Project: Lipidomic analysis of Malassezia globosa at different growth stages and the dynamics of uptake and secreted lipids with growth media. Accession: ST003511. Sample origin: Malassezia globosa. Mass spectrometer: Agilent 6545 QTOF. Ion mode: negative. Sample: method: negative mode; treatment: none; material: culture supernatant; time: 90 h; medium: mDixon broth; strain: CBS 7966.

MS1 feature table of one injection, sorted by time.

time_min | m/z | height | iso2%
13.59 | 231.013 | 1.3e3 | -
13.62 | 217.035 | 1.0e3 | -
13.63 | 185.010 | 1.2e3 | -
13.65 | 116.025 | 9.5e2 | -
13.65 | 247.024 | 1.1e3 | -
13.66 | 234.026 | 1.5e3 | -
13.67 | 129.020 | 1.8e3 | -
13.67 | 145.049 | 9.6e2 | -
13.69 | 186.007 | 2.3e3 | -
13.69 | 123.902 | 1.6e3 | -
13.70 | 221.025 | 1.1e3 | -
13.73 | 247.025 | 1.5e3 | -
13.73 | 532.319 | 1.3e3 | -
13.74 | 134.865 | 1.9e3 | -
13.76 | 231.012 | 1.2e3 | -
13.77 | 116.928 | 1.2e3 | -
13.77 | 915.214 | 9.4e2 | -
13.78 | 335.013 | 1.2e3 | -
13.80 | 582.513 | 1.9e3 | -
13.81 | 177.017 | 1.2e3 | -
13.81 | 102.005 | 9.9e2 | -
13.82 | 161.005 | 1.4e3 | -
13.82 | 247.024 | 1.8e3 | -
13.82 | 107.025 | 1.2e3 | -
13.82 | 460.315 | 9.7e2 | -
13.83 | 274.022 | 9.8e2 | -
13.83 | 529.322 | 9.3e2 | -
13.85 | 513.328 | 1.2e3 | -
13.85 | 218.014 | 1.1e3 | -
13.86 | 160.008 | 1.2e3 | -
13.86 | 182.989 | 1.3e3 | -
13.86 | 1096.862 | 1.2e3 | -
13.87 | 746.615 | 1.0e3 | -
13.88 | 1095.858 | 1.3e3 | -
13.88 | 255.234 | 1.0e3 | -
13.90 | 218.032 | 1.8e3 | -
13.90 | 1007.900 | 1.5e3 | -
13.91 | 311.169 | 2.3e3 | -
13.91 | 217.035 | 1.3e3 | -
13.91 | 1008.901 | 1.1e3 | -
13.91 | 231.012 | 1.0e3 | -
13.92 | 220.028 | 1.3e3 | -
13.93 | 148.008 | 1.1e3 | -
13.93 | 192.015 | 1.1e3 | -
13.94 | 231.015 | 1.1e3 | -
13.96 | 116.928 | 1.3e3 | -
13.96 | 128.999 | 1.3e3 | -
13.96 | 529.325 | 9.6e2 | -
13.98 | 103.002 | 2.1e3 | -
13.98 | 247.061 | 1.2e3 | -
14.00 | 109.041 | 1.2e3 | -
14.01 | 173.027 | 1.1e3 | -
14.03 | 168.835 | 1.4e3 | -
14.03 | 218.929 | 1.8e3 | -
14.06 | 173.011 | 1.2e3 | -
14.06 | 159.022 | 1.0e3 | -
14.07 | 192.015 | 9.6e2 | -
14.08 | 983.992 | 1.2e3 | -
14.12 | 559.475 | 1.3e3 | -
14.13 | 191.016 | 1.9e3 | -
14.14 | 105.018 | 1.4e3 | -
14.14 | 247.062 | 1.3e3 | -
14.14 | 429.305 | 1.2e3 | -
14.15 | 608.467 | 1.1e3 | -
14.15 | 142.925 | 1.1e3 | -
14.16 | 207.011 | 1.7e3 | -
14.16 | 112.007 | 1.9e3 | -
14.16 | 129.003 | 1.0e3 | -
14.17 | 146.012 | 2.2e3 | -
14.17 | 116.929 | 1.3e3 | -
14.18 | 608.463 | 1.0e3 | -
14.20 | 176.005 | 1.0e3 | -
14.23 | 139.007 | 1.5e3 | -
14.23 | 192.014 | 1.1e3 | -
14.23 | 235.023 | 1.2e3 | -
14.24 | 160.013 | 1.2e3 | -
14.24 | 161.025 | 9.4e2 | -
14.24 | 221.009 | 1.0e3 | -
14.25 | 275.020 | 9.9e2 | -
14.32 | 128.002 | 1.3e3 | -
14.32 | 113.003 | 1.7e3 | -
14.32 | 219.011 | 9.9e2 | -
14.33 | 160.008 | 1.1e3 | -
14.34 | 159.022 | 1.2e3 | -
14.36 | 139.007 | 1.3e3 | -
14.36 | 145.049 | 9.6e2 | -
14.37 | 657.548 | 1.7e3 | -
14.37 | 189.022 | 9.9e2 | -
14.37 | 230.014 | 9.6e2 | -
14.39 | 293.179 | 1.5e3 | -
14.42 | 132.923 | 1.6e3 | -
14.42 | 109.040 | 1.1e3 | -
14.42 | 429.286 | 9.6e2 | -
14.43 | 145.048 | 9.4e2 | -
14.44 | 136.863 | 9.7e2 | -
14.45 | 245.028 | 1.1e3 | -
14.46 | 116.026 | 9.9e2 | -
14.47 | 231.012 | 1.1e3 | -
14.49 | 417.324 | 1.6e3 | -
14.51 | 202.998 | 1.2e3 | -
14.52 | 201.055 | 1.1e3 | -
14.52 | 247.061 | 1.3e3 | -
14.53 | 207.010 | 1.5e3 | -
14.53 | 129.004 | 1.2e3 | -
14.54 | 1079.247 | 2.1e3 | -
14.54 | 223.029 | 1.0e3 | -
14.54 | 1081.247 | 1.9e3 | 44
14.54 | 163.003 | 1.1e3 | -
14.54 | 1107.260 | 1.1e3 | 63
14.56 | 1080.247 | 2.0e3 | -
14.56 | 220.027 | 1.2e3 | -
14.56 | 255.234 | 1.0e3 | -
14.56 | 1167.261 | 9.9e2 | -
14.57 | 206.014 | 1.5e3 | -
14.57 | 239.060 | 1.6e3 | -
14.57 | 165.041 | 1.3e3 | -
14.57 | 1167.271 | 9.7e2 | 103
14.59 | 159.020 | 9.5e2 | -
14.60 | 116.929 | 1.4e3 | -
14.60 | 1027.869 | 9.7e2 | -
14.61 | 129.000 | 1.2e3 | -
14.61 | 168.836 | 1.1e3 | -
14.62 | 532.319 | 1.0e3 | -
14.63 | 415.324 | 1.1e3 | -
14.64 | 235.025 | 1.0e3 | -
14.65 | 191.016 | 1.8e3 | -
14.65 | 1033.259 | 1.2e3 | -
14.65 | 159.022 | 1.1e3 | -
14.67 | 128.999 | 1.3e3 | -
14.67 | 1035.259 | 1.1e3 | 40
14.72 | 129.003 | 9.5e2 | -
14.72 | 107.025 | 9.5e2 | -
14.73 | 113.003 | 2.2e3 | -
14.74 | 219.029 | 1.4e3 | -
14.77 | 159.024 | 9.5e2 | -
14.78 | 176.005 | 9.4e2 | -
14.81 | 231.012 | 1.3e3 | -
14.83 | 128.002 | 1.3e3 | -
14.83 | 337.206 | 9.8e2 | -
14.86 | 182.990 | 9.8e2 | -
14.87 | 173.010 | 1.4e3 | -
14.88 | 159.021 | 1.0e3 | -
14.89 | 145.049 | 1.0e3 | -
14.90 | 247.061 | 1.2e3 | -
14.90 | 142.925 | 9.4e2 | -
14.91 | 221.009 | 1.0e3 | -
14.92 | 219.049 | 1.3e3 | -
14.92 | 161.005 | 1.3e3 | -
14.92 | 216.015 | 1.2e3 | -
14.92 | 529.321 | 1.1e3 | -
14.95 | 125.899 | 1.2e3 | -
14.96 | 112.006 | 1.8e3 | -
14.98 | 202.001 | 9.5e2 | -
14.99 | 160.009 | 1.1e3 | -
14.99 | 118.997 | 1.0e3 | -
15.01 | 219.029 | 1.6e3 | -
15.02 | 156.014 | 1.5e3 | -
15.02 | 162.007 | 1.0e3 | -
15.03 | 160.011 | 1.1e3 | -
15.03 | 175.873 | 1.0e3 | -
15.04 | 159.021 | 9.6e2 | -
15.05 | 182.989 | 1.3e3 | -
15.08 | 191.016 | 2.0e3 | -
15.08 | 533.325 | 1.0e3 | -
15.09 | 192.015 | 1.4e3 | -
15.09 | 142.924 | 1.0e3 | -
15.10 | 175.021 | 2.1e3 | -
15.11 | 248.025 | 1.9e3 | -
15.11 | 275.019 | 9.7e2 | -
15.11 | 119.025 | 9.4e2 | -
15.12 | 561.490 | 9.3e2 | -
15.13 | 460.315 | 1.6e3 | -
15.13 | 247.025 | 1.4e3 | -
15.13 | 104.001 | 1.4e3 | -
15.13 | 1175.780 | 1.3e3 | -
15.13 | 245.029 | 1.1e3 | -
15.13 | 265.149 | 9.9e2 | -
15.13 | 990.234 | 9.6e2 | -
15.13 | 1027.867 | 9.4e2 | -
15.13 | 557.335 | 9.6e2 | -
15.14 | 161.005 | 1.6e3 | -
15.14 | 234.026 | 1.3e3 | -
15.14 | 415.323 | 1.3e3 | -
15.14 | 216.015 | 1.2e3 | -
15.14 | 561.492 | 1.1e3 | -
15.14 | 557.368 | 9.6e2 | -
15.14 | 462.315 | 9.6e2 | -
15.14 | 729.618 | 1.5e3 | -
15.14 | 176.019 | 1.2e3 | -
15.14 | 416.326 | 1.1e3 | -
15.14 | 989.234 | 1.1e3 | -
15.14 | 312.173 | 1.0e3 | -
15.14 | 200.024 | 1.0e3 | -
15.15 | 443.350 | 1.4e3 | -
15.15 | 337.206 | 1.2e3 | -
15.15 | 231.013 | 1.1e3 | -
15.15 | 503.322 | 1.1e3 | -
15.15 | 339.201 | 2.3e3 | -
15.15 | 451.294 | 1.5e3 | -
15.15 | 102.005 | 9.4e2 | -
